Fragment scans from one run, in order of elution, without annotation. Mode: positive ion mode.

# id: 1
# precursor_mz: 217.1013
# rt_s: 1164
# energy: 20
peak_mz | Relative intensity %
43.0528 | 56
49.9080 | 12
109.0705 | 12
113.9230 | 31
192.0143 | 12
194.0615 | 26
217.1033 | 100
//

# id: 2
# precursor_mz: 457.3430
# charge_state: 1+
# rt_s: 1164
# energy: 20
peak_mz | Relative intensity %
50.0502 | 2
72.0873 | 2
114.9536 | 2
217.1186 | 6
231.7369 | 2
245.0192 | 2
309.1898 | 2
339.9201 | 2
398.3334 | 4
415.1504 | 6
431.9149 | 2
436.2702 | 2
438.7358 | 2
449.4672 | 2
457.3426 | 100
//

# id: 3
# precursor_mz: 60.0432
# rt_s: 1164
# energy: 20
peak_mz | Relative intensity %
54.6083 | 100
57.4195 | 100
//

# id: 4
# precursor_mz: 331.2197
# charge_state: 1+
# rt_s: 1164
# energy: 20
peak_mz | Relative intensity %
95.0808 | 17
130.1321 | 17
144.0078 | 17
203.0539 | 17
239.8312 | 17
240.2623 | 94
272.1212 | 100
285.1140 | 17
//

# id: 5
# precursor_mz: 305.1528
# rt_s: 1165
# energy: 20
peak_mz | Relative intensity %
43.0538 | 21
55.0543 | 16
58.0640 | 43
67.8479 | 3
91.0530 | 29
129.9852 | 14
136.1088 | 9
147.9003 | 2
153.3455 | 2
155.7174 | 2
164.1806 | 2
212.2344 | 23
213.2412 | 14
277.1585 | 9
305.1534 | 100
//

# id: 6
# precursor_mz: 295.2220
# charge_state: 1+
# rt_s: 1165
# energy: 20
peak_mz | Relative intensity %
53.0370 | 100
81.0318 | 71
83.0454 | 66
137.0382 | 13
151.8359 | 16
155.0437 | 75
188.8866 | 13
193.9138 | 13
228.8224 | 13
247.7626 | 13
252.1334 | 82
273.9100 | 13
277.8572 | 13
//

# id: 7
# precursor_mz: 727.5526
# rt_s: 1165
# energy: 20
peak_mz | Relative intensity %
46.0647 | 100
135.1135 | 20
148.0956 | 13
184.0769 | 18
317.2061 | 11
324.1982 | 12
341.2067 | 34
342.2051 | 15
357.1966 | 13
359.2163 | 42
360.2157 | 18
361.2924 | 14
369.3404 | 17
620.5231 | 14
725.5359 | 38
725.5741 | 17
725.6273 | 12
727.5530 | 80
//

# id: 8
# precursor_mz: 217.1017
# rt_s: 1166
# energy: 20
peak_mz | Relative intensity %
43.0177 | 100
65.9569 | 16
67.0525 | 65
146.8642 | 16
199.1908 | 58
//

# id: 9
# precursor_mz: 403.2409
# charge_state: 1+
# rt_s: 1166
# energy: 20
peak_mz | Relative intensity %
46.0672 | 15
72.9962 | 3
89.1117 | 3
125.8399 | 3
181.8785 | 3
185.0697 | 3
192.1712 | 3
228.9028 | 10
239.0724 | 3
260.2361 | 13
328.9979 | 5
337.1561 | 9
360.3215 | 8
373.8607 | 3
377.7607 | 3
385.3504 | 6
403.2405 | 100
//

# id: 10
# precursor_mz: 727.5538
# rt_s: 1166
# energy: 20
peak_mz | Relative intensity %
46.0646 | 100
148.1182 | 9
317.2003 | 12
326.2824 | 5
341.2023 | 6
341.2347 | 6
342.2372 | 7
359.2110 | 23
361.2264 | 12
367.3256 | 6
370.3528 | 11
620.3979 | 8
682.0839 | 8
685.5448 | 8
688.5524 | 5
725.5421 | 19
725.8280 | 11
727.5515 | 60
//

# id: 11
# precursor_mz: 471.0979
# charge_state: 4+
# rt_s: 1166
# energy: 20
peak_mz | Relative intensity %
45.0446 | 17
46.0644 | 32
57.0791 | 18
60.0430 | 28
69.0699 | 17
116.0498 | 20
172.1161 | 23
191.1632 | 16
305.1542 | 18
358.9721 | 18
395.1518 | 18
433.3212 | 25
469.3194 | 25
469.4216 | 25
471.0989 | 100
473.0971 | 20
473.3365 | 67
474.0975 | 18
//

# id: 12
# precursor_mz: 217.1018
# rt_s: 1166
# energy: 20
peak_mz | Relative intensity %
42.0084 | 100
54.0130 | 14
63.9203 | 14
90.1099 | 14
189.1675 | 14
//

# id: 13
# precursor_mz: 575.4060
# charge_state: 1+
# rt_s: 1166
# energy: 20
peak_mz | Relative intensity %
94.0903 | 2
112.9286 | 2
135.0001 | 8
136.0431 | 8
148.0972 | 2
163.0026 | 2
245.8909 | 2
328.9123 | 2
415.9679 | 2
423.7292 | 2
464.3809 | 5
478.0305 | 2
529.3782 | 3
575.4041 | 100
//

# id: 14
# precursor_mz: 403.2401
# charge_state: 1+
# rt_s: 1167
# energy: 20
peak_mz | Relative intensity %
43.0538 | 12
69.8839 | 3
79.0034 | 3
96.9644 | 3
187.1152 | 3
232.1627 | 12
236.0371 | 3
283.2650 | 13
286.7937 | 3
326.3340 | 10
343.2433 | 3
345.3956 | 3
355.3064 | 14
358.3611 | 11
360.3215 | 13
395.9866 | 3
403.2395 | 100
//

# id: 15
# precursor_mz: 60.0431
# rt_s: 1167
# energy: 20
peak_mz | Relative intensity %
40.5450 | 100
41.7528 | 100
42.3972 | 100
//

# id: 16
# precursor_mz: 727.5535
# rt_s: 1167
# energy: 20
peak_mz | Relative intensity %
45.9917 | 16
46.0638 | 100
249.2568 | 8
267.0016 | 9
292.1742 | 15
323.1930 | 8
341.2068 | 16
357.2008 | 19
359.2141 | 18
361.2292 | 9
369.3442 | 34
498.3551 | 10
591.4264 | 9
708.3320 | 16
725.5381 | 23
725.5935 | 10
725.6187 | 10
727.5542 | 96
//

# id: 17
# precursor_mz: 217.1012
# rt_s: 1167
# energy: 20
peak_mz | Relative intensity %
81.0618 | 19
98.0567 | 100
162.9705 | 19
//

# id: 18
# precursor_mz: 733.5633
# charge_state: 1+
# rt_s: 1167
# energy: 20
peak_mz | Relative intensity %
151.1484 | 13
184.0942 | 6
195.0972 | 10
293.1311 | 9
320.1858 | 3
351.2389 | 8
365.1507 | 8
365.2226 | 100
366.2298 | 13
367.2383 | 8
408.2521 | 9
447.3001 | 15
453.3104 | 6
548.3484 | 7
593.3151 | 8
731.5599 | 7
731.5848 | 4
733.5653 | 88
//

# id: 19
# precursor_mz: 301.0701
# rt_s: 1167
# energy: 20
peak_mz | Relative intensity %
45.8033 | 16
46.0644 | 71
50.9313 | 16
57.0699 | 63
71.4057 | 16
85.1552 | 16
100.8265 | 16
131.1489 | 16
147.6290 | 16
148.4991 | 16
161.0580 | 16
168.4126 | 16
178.5448 | 16
241.1356 | 73
243.1557 | 100
270.2649 | 16
//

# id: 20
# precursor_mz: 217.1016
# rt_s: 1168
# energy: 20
peak_mz | Relative intensity %
44.9036 | 29
45.2349 | 29
51.0874 | 29
56.6314 | 29
64.2424 | 29
64.2525 | 29
67.4330 | 29
76.6518 | 29
82.7946 | 29
86.1311 | 29
150.8180 | 29
217.1030 | 100
//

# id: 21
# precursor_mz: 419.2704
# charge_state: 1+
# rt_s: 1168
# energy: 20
peak_mz | Relative intensity %
53.0264 | 1
76.9163 | 1
99.9855 | 1
116.0502 | 4
182.1944 | 1
257.7926 | 1
271.2270 | 1
282.8256 | 1
293.1328 | 4
302.8605 | 1
308.8361 | 1
328.2508 | 3
328.7469 | 1
373.7331 | 1
419.2711 | 100
//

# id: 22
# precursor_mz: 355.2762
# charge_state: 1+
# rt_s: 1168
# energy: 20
peak_mz | Relative intensity %
95.8671 | 2
98.0479 | 5
123.1145 | 13
155.0792 | 11
227.1706 | 2
271.2736 | 2
279.2396 | 2
298.1687 | 2
298.3424 | 2
319.9833 | 2
340.1809 | 10
355.2777 | 100
//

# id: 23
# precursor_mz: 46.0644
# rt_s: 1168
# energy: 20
peak_mz | Relative intensity %
40.7956 | 100
//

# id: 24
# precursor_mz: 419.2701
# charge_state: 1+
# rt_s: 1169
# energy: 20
peak_mz | Relative intensity %
59.0603 | 4
119.0848 | 4
121.0277 | 4
149.0211 | 2
189.9162 | 1
197.1357 | 1
229.1392 | 4
261.2614 | 1
283.2600 | 3
287.3050 | 1
303.9890 | 2
308.0411 | 1
365.4119 | 1
369.0382 | 1
379.8776 | 1
390.2216 | 1
419.2703 | 100
//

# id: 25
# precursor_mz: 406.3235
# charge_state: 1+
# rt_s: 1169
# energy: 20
peak_mz | Relative intensity %
89.0434 | 15
100.9559 | 3
122.0542 | 5
172.8140 | 3
181.9230 | 3
265.0298 | 3
270.9759 | 4
360.3186 | 100
385.3870 | 3
402.4368 | 3
406.3215 | 89
//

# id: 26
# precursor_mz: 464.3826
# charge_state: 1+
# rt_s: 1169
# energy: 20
peak_mz | Relative intensity %
199.0940 | 1
243.0846 | 1
279.1793 | 1
280.9045 | 1
289.8734 | 1
353.1821 | 1
377.1805 | 1
377.1943 | 1
403.1344 | 1
411.2464 | 1
464.3828 | 100
//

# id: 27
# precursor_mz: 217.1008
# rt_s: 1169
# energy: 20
peak_mz | Relative intensity %
58.8938 | 100
61.9750 | 100
64.9802 | 100
96.0642 | 100
215.1114 | 100
//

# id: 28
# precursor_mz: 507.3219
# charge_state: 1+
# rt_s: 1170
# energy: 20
peak_mz | Relative intensity %
46.0655 | 29
55.0624 | 26
117.0119 | 4
130.8934 | 4
135.9328 | 4
137.1228 | 4
182.7847 | 4
184.1026 | 18
201.8195 | 4
310.1637 | 14
325.4042 | 4
332.9150 | 4
334.7069 | 4
364.8413 | 4
393.2301 | 10
395.9333 | 23
401.2610 | 9
507.3239 | 100
//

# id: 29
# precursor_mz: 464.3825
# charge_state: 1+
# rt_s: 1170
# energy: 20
peak_mz | Relative intensity %
40.9594 | 1
45.0324 | 1
127.0327 | 1
157.0676 | 1
288.1607 | 1
378.1916 | 1
433.3827 | 1
461.9136 | 1
464.3826 | 100
//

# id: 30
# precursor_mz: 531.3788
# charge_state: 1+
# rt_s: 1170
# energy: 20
peak_mz | Relative intensity %
46.0672 | 14
77.9091 | 3
109.9801 | 3
171.0911 | 18
209.1887 | 14
216.1453 | 3
220.9830 | 3
274.7170 | 3
276.1778 | 3
348.3140 | 3
380.8831 | 3
412.3104 | 8
417.2252 | 14
445.9487 | 3
498.2639 | 8
508.2954 | 3
531.3776 | 100
//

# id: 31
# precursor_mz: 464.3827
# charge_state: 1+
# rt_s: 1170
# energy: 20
peak_mz | Relative intensity %
41.0398 | 1
46.0644 | 2
111.0390 | 1
114.0653 | 1
166.1661 | 1
261.1292 | 1
279.1530 | 1
338.1310 | 1
367.3681 | 1
420.2585 | 1
464.3833 | 100
//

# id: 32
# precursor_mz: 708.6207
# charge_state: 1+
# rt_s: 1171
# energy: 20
peak_mz | Relative intensity %
46.0645 | 100
133.1013 | 6
147.1173 | 7
157.1781 | 5
184.0727 | 6
189.1611 | 8
243.0776 | 7
295.2238 | 11
295.2393 | 9
323.2356 | 7
325.3156 | 5
338.1930 | 6
343.2167 | 8
369.3481 | 31
515.0533 | 6
559.4059 | 5
706.5670 | 12
708.6214 | 15
//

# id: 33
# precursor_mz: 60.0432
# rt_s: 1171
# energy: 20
peak_mz | Relative intensity %
46.1422 | 100
51.8972 | 100
53.4600 | 100
//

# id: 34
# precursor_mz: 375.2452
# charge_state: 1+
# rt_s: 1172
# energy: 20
peak_mz | Relative intensity %
43.0534 | 3
132.9601 | 2
243.1328 | 1
249.1075 | 1
253.1882 | 1
375.2457 | 100
//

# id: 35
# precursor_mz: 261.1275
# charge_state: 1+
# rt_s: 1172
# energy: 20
peak_mz | Relative intensity %
104.8718 | 3
109.9636 | 3
217.1791 | 11
229.1815 | 3
241.8802 | 3
261.1278 | 100
//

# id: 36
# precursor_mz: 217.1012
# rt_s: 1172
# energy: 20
peak_mz | Relative intensity %
69.0873 | 12
152.0558 | 12
217.1013 | 100
//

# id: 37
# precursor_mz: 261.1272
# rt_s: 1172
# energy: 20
peak_mz | Relative intensity %
42.9907 | 3
60.0477 | 3
109.9669 | 18
138.9047 | 3
192.2104 | 3
219.0899 | 3
237.1322 | 3
261.1280 | 100
//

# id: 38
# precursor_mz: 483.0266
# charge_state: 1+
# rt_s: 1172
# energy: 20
peak_mz | Relative intensity %
40.9603 | 100
41.0386 | 51
45.0438 | 69
88.8952 | 10
121.0813 | 35
125.9331 | 34
136.8285 | 10
142.8351 | 10
164.9128 | 26
178.1231 | 43
210.0448 | 10
265.0426 | 90
271.1517 | 27
283.1698 | 45
303.1902 | 13
310.9333 | 10
338.7418 | 10
481.3492 | 34
//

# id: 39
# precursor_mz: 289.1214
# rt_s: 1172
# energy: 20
peak_mz | Relative intensity %
102.8727 | 18
113.1141 | 18
117.0574 | 57
123.9114 | 18
134.0410 | 100
148.9323 | 18
155.0297 | 18
171.8773 | 18
178.0768 | 20
193.9947 | 61
203.9933 | 47
204.8540 | 18
220.9784 | 18
250.0836 | 18
//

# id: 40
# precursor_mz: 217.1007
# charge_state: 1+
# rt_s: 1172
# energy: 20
peak_mz | Relative intensity %
42.2356 | 16
46.3292 | 16
53.1834 | 16
55.7549 | 16
97.1797 | 16
139.1808 | 16
169.0863 | 16
176.7495 | 16
185.6046 | 16
190.7098 | 16
206.6712 | 16
217.1011 | 100
//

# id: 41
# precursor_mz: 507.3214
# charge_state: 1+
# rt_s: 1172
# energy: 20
peak_mz | Relative intensity %
91.9559 | 4
112.0501 | 3
142.0564 | 12
155.0654 | 8
172.1159 | 14
190.9834 | 3
209.9241 | 3
259.1053 | 6
324.1460 | 17
382.2553 | 14
382.8764 | 4
421.2131 | 15
442.3913 | 15
453.4835 | 6
463.2683 | 6
488.4753 | 14
505.4357 | 18
507.3216 | 100
//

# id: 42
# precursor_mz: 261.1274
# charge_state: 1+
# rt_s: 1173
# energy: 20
peak_mz | Relative intensity %
81.0618 | 2
131.1021 | 2
152.8301 | 2
172.2030 | 2
180.0496 | 2
194.1984 | 2
261.1259 | 100
//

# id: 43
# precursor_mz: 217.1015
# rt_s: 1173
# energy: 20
peak_mz | Relative intensity %
55.0527 | 89
57.8981 | 17
108.0420 | 100
156.1693 | 69
209.9537 | 17
//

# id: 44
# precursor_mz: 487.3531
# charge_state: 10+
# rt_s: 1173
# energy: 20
peak_mz | Relative intensity %
42.0408 | 16
46.0639 | 47
127.9269 | 9
158.1336 | 9
168.1700 | 9
176.1436 | 20
177.1472 | 6
188.1740 | 6
203.1273 | 8
409.3647 | 12
424.3921 | 86
425.3934 | 22
442.4000 | 35
443.4066 | 24
444.4040 | 6
487.3537 | 100
489.1978 | 6
489.3596 | 11
//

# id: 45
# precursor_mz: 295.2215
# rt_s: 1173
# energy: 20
peak_mz | Relative intensity %
67.0545 | 100
71.0857 | 75
73.0259 | 81
107.0835 | 99
123.1145 | 40
126.0430 | 42
151.1113 | 69
159.1153 | 54
234.1836 | 53
268.1200 | 58
//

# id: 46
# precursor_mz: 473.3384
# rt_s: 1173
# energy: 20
peak_mz | Relative intensity %
42.0407 | 13
57.0683 | 49
111.1436 | 5
156.1351 | 28
162.9926 | 5
180.0285 | 5
268.0201 | 8
269.0215 | 15
278.7776 | 5
288.0282 | 14
380.2576 | 5
426.0813 | 5
454.4659 | 5
457.7588 | 5
464.2753 | 5
471.3329 | 16
473.3364 | 100
//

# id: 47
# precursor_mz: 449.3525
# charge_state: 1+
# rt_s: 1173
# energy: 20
peak_mz | Relative intensity %
51.9900 | 4
61.0383 | 25
111.9936 | 4
113.9850 | 4
167.8094 | 4
168.0212 | 4
199.0889 | 22
201.0565 | 4
201.1351 | 25
216.1453 | 4
237.0354 | 4
269.2782 | 11
271.0199 | 4
278.8694 | 4
292.2708 | 4
357.8181 | 27
417.1777 | 13
449.3545 | 100
//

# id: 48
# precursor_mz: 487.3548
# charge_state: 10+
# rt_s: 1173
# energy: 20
peak_mz | Relative intensity %
46.0638 | 15
46.5186 | 10
47.0674 | 14
57.0697 | 16
60.0430 | 13
83.0836 | 11
154.1619 | 11
158.1330 | 22
176.1441 | 27
177.1430 | 11
180.8923 | 11
266.2800 | 10
371.1815 | 10
424.3913 | 100
425.3947 | 66
426.3823 | 10
442.4026 | 62
487.3560 | 99
//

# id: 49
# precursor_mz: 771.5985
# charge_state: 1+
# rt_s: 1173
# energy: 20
peak_mz | Relative intensity %
82.0723 | 38
142.9389 | 35
195.0976 | 32
259.0836 | 32
333.2019 | 100
335.2134 | 35
355.0607 | 23
404.1859 | 35
489.3501 | 20
490.3382 | 42
545.3539 | 26
578.5280 | 21
603.5120 | 35
702.5500 | 18
703.5455 | 44
704.5571 | 18
724.3135 | 28
771.5994 | 92
//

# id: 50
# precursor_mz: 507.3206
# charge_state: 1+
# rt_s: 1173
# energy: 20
peak_mz | Relative intensity %
111.0425 | 13
152.8476 | 3
168.1495 | 3
171.1394 | 4
228.8224 | 3
287.1403 | 12
294.2518 | 3
297.3659 | 3
327.2244 | 12
344.8263 | 3
373.8060 | 3
374.9738 | 3
381.1849 | 5
382.1879 | 14
395.9333 | 6
419.9007 | 3
433.4679 | 3
507.3237 | 100
//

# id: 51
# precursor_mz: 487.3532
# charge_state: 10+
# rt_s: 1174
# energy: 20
peak_mz | Relative intensity %
46.0643 | 98
57.0687 | 25
75.0246 | 18
129.9869 | 19
158.1331 | 34
178.1464 | 10
208.2016 | 11
264.2608 | 13
267.2835 | 10
424.3902 | 95
425.3948 | 54
426.3544 | 17
426.3733 | 11
426.3958 | 13
442.4002 | 40
443.4051 | 12
487.3533 | 100
489.2879 | 9
//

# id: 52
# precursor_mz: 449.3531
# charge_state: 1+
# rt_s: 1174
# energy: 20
peak_mz | Relative intensity %
47.0679 | 16
55.9052 | 3
82.0611 | 3
83.8980 | 3
103.0226 | 3
121.0846 | 10
219.7744 | 3
230.2130 | 3
239.8507 | 3
266.2799 | 3
303.3147 | 3
328.1545 | 3
343.1293 | 14
349.1623 | 3
377.1864 | 16
388.2154 | 3
422.2834 | 13
449.3510 | 100
//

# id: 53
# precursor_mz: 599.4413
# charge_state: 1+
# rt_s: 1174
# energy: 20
peak_mz | Relative intensity %
41.9053 | 4
66.0003 | 4
73.0916 | 4
98.0337 | 4
204.0829 | 24
235.2771 | 4
241.1621 | 4
258.2420 | 4
260.0181 | 4
315.2826 | 13
357.8858 | 4
371.2269 | 17
389.2349 | 4
425.1215 | 4
477.3984 | 4
497.3880 | 15
498.3302 | 23
599.4409 | 100
//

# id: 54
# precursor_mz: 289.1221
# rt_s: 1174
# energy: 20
peak_mz | Relative intensity %
128.0606 | 35
175.9849 | 32
177.8084 | 8
178.8663 | 8
269.0261 | 8
289.1197 | 100
//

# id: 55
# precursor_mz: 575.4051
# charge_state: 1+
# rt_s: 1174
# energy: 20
peak_mz | Relative intensity %
54.0407 | 15
69.8944 | 2
168.1312 | 2
317.9903 | 2
359.1968 | 4
359.8629 | 2
366.2537 | 8
377.8951 | 2
394.2427 | 6
446.1485 | 9
464.3844 | 19
464.4312 | 18
465.3939 | 10
471.3462 | 2
472.4387 | 2
472.5481 | 2
474.1997 | 2
575.4050 | 100
//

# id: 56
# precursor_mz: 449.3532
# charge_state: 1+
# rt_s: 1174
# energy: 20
peak_mz | Relative intensity %
59.0604 | 18
90.9848 | 12
122.9057 | 3
165.9755 | 12
219.0573 | 3
231.1196 | 11
255.2752 | 3
319.1039 | 6
381.9451 | 3
415.0836 | 3
433.0916 | 3
437.7093 | 3
438.7622 | 3
447.2680 | 10
449.3546 | 100
//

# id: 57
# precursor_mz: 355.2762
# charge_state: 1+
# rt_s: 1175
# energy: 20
peak_mz | Relative intensity %
46.9206 | 5
53.0104 | 5
58.0645 | 59
80.0349 | 5
112.1200 | 5
174.0496 | 15
176.0022 | 5
296.2886 | 18
316.6967 | 5
318.2986 | 5
344.7827 | 16
351.1386 | 5
355.2765 | 100
//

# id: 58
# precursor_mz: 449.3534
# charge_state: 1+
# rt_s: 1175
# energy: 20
peak_mz | Relative intensity %
46.0643 | 11
60.0406 | 18
60.0507 | 6
83.0880 | 3
135.0021 | 12
170.8362 | 3
177.1429 | 17
209.0323 | 3
240.7449 | 3
243.3049 | 3
261.0125 | 3
284.9442 | 3
343.1387 | 8
345.2262 | 3
377.4126 | 3
428.9931 | 3
449.3575 | 100
//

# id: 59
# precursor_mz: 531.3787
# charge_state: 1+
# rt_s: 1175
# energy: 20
peak_mz | Relative intensity %
87.0983 | 12
110.0605 | 21
176.8582 | 4
197.9176 | 4
243.7661 | 4
259.9167 | 4
299.1030 | 4
304.2267 | 12
329.3171 | 4
377.2416 | 4
403.8948 | 4
419.3025 | 14
462.4348 | 4
465.1427 | 4
466.9070 | 4
474.9838 | 4
529.4557 | 14
531.3789 | 100
//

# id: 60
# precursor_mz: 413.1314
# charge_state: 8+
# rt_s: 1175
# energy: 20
peak_mz | Relative intensity %
57.0693 | 70
72.0793 | 42
88.0205 | 40
91.0524 | 31
104.0699 | 42
121.0657 | 34
142.9367 | 100
224.1490 | 32
227.1250 | 33
271.1534 | 39
301.1367 | 42
321.2531 | 33
397.2892 | 23
415.0360 | 20
415.1501 | 22
415.1862 | 50
415.2592 | 38
415.3232 | 18
//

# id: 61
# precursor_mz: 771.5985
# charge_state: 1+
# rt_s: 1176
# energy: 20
peak_mz | Relative intensity %
120.0971 | 15
184.0727 | 11
336.2151 | 11
402.1909 | 12
490.3536 | 7
493.3819 | 10
533.3372 | 9
577.5106 | 7
616.4659 | 7
687.5555 | 9
701.5411 | 12
702.5323 | 15
703.4641 | 12
703.5500 | 21
706.5684 | 8
711.5774 | 8
725.5333 | 8
771.5989 | 100
//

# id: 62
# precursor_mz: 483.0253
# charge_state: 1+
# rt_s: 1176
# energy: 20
peak_mz | Relative intensity %
43.0536 | 33
62.9823 | 48
72.9009 | 8
74.9441 | 8
89.9399 | 8
137.9117 | 8
142.9362 | 32
170.1262 | 8
186.0674 | 8
191.1045 | 40
344.9967 | 40
345.2372 | 24
403.0623 | 33
415.1471 | 38
433.1568 | 41
446.3375 | 26
481.3834 | 27
483.0253 | 100
//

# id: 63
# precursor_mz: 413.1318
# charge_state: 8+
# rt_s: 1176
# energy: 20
peak_mz | Relative intensity %
42.0451 | 13
45.0331 | 13
46.0651 | 23
57.0698 | 20
142.9369 | 100
144.9387 | 15
165.0899 | 13
239.9674 | 14
292.2312 | 15
301.1348 | 15
303.1836 | 6
323.2503 | 17
348.6661 | 4
353.2592 | 20
415.0364 | 8
415.2184 | 12
415.2726 | 5
415.2947 | 29
//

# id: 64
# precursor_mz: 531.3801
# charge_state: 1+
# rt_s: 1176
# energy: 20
peak_mz | Relative intensity %
58.0764 | 2
118.1060 | 2
161.1816 | 2
270.0944 | 2
325.2738 | 2
360.3147 | 3
375.2484 | 5
383.2979 | 2
390.2612 | 10
424.3920 | 7
464.6791 | 7
523.4525 | 2
529.3705 | 5
531.3817 | 100
//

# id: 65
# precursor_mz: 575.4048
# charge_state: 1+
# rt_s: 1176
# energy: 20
peak_mz | Relative intensity %
41.0188 | 3
49.9524 | 3
88.8745 | 3
108.0976 | 3
119.0198 | 3
128.0179 | 3
135.0003 | 14
207.0193 | 3
225.0506 | 3
246.9883 | 7
247.1278 | 11
267.0704 | 3
357.1183 | 12
443.2417 | 19
464.3800 | 8
465.3899 | 12
573.5093 | 7
575.4050 | 100
//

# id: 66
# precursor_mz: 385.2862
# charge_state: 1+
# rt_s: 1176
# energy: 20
peak_mz | Relative intensity %
42.9969 | 3
69.0688 | 12
86.9763 | 3
123.1145 | 22
140.0574 | 3
178.8663 | 3
235.8319 | 3
261.9936 | 3
266.8008 | 3
285.7300 | 3
323.9291 | 52
323.9514 | 3
333.2793 | 3
367.2771 | 3
385.2884 | 100
//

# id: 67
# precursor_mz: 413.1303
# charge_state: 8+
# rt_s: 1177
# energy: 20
peak_mz | Relative intensity %
44.0481 | 21
58.0634 | 19
71.0846 | 18
119.0835 | 17
121.0636 | 20
137.0957 | 21
142.9373 | 100
175.1072 | 13
246.1839 | 22
271.1470 | 15
301.1387 | 30
320.2534 | 10
325.3043 | 11
357.0850 | 10
415.0393 | 19
415.2975 | 9
415.3173 | 17
415.3469 | 11
//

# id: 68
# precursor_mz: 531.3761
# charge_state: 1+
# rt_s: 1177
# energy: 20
peak_mz | Relative intensity %
88.0808 | 19
118.0749 | 15
142.0360 | 3
144.1190 | 3
155.8626 | 3
222.1390 | 13
230.2457 | 9
246.2804 | 3
249.0309 | 3
300.8670 | 3
302.8058 | 3
345.8281 | 3
350.7975 | 5
359.2101 | 10
417.2249 | 9
432.4083 | 3
464.3846 | 14
531.3785 | 100
//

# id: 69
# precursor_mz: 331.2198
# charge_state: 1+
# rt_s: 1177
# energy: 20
peak_mz | Relative intensity %
40.0382 | 7
46.0643 | 100
54.0269 | 7
190.0679 | 32
213.1426 | 7
232.1055 | 7
234.7711 | 7
240.2625 | 93
254.2968 | 7
274.3004 | 7
283.1376 | 7
302.1858 | 22
302.3301 | 7
331.2209 | 45
//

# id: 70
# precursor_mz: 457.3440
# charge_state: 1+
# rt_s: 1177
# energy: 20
peak_mz | Relative intensity %
151.9667 | 14
218.8155 | 3
220.7588 | 3
250.1433 | 3
259.8052 | 3
269.7639 | 3
291.2262 | 10
315.1769 | 14
337.9756 | 3
355.0845 | 3
382.7073 | 3
390.0477 | 3
399.2488 | 11
415.1474 | 11
430.7822 | 3
439.1508 | 3
457.3439 | 100
//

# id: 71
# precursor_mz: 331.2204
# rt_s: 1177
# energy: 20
peak_mz | Relative intensity %
48.9884 | 8
51.9900 | 8
55.0517 | 19
58.0646 | 70
74.0326 | 8
91.0537 | 25
189.1634 | 35
203.0108 | 27
233.7367 | 8
239.2426 | 8
273.7436 | 8
286.1024 | 37
300.0824 | 8
327.8812 | 8
329.2209 | 30
331.2177 | 100
//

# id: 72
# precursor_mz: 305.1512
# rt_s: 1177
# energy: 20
peak_mz | Relative intensity %
45.1927 | 4
55.0168 | 16
57.8013 | 4
58.0670 | 21
68.7350 | 4
86.6805 | 4
91.0539 | 28
106.5167 | 4
116.6891 | 4
126.2122 | 4
141.5270 | 4
158.5585 | 4
160.4760 | 4
203.4213 | 4
212.2322 | 24
239.4444 | 4
305.1522 | 100
//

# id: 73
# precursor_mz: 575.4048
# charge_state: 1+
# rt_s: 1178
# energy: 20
peak_mz | Relative intensity %
47.0673 | 20
61.0455 | 13
73.0286 | 13
80.0940 | 2
131.8608 | 2
134.1338 | 2
151.8272 | 2
177.1484 | 16
211.1464 | 2
221.1884 | 6
283.2600 | 8
283.3333 | 2
286.0117 | 2
304.1693 | 2
351.9874 | 2
558.4481 | 4
573.3574 | 11
575.4057 | 100
//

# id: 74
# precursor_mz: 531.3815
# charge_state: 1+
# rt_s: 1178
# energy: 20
peak_mz | Relative intensity %
86.0936 | 12
93.8800 | 2
96.9412 | 2
192.9389 | 2
272.9926 | 2
274.3420 | 2
299.9572 | 2
302.1606 | 2
304.8770 | 2
318.3716 | 2
356.2523 | 2
389.6660 | 2
390.7869 | 2
427.7440 | 2
433.2748 | 2
456.7472 | 2
464.3814 | 16
531.3798 | 100
//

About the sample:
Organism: Homo sapiens
Instrument: Bruker TIMS tof MS
Preparation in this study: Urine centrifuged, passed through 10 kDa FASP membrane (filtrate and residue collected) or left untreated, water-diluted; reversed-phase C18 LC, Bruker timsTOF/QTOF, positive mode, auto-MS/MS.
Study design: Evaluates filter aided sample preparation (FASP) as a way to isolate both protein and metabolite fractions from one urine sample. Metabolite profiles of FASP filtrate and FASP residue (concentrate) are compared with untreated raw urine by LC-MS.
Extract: untreated raw urine
Material: urine
Sample: chromatography: Reversed phase; Bruker Intensity Solo 1.8 C18-2 (2.1 × 100 mm 1.8 μm 90 Å); sample source: Urine
Dataset: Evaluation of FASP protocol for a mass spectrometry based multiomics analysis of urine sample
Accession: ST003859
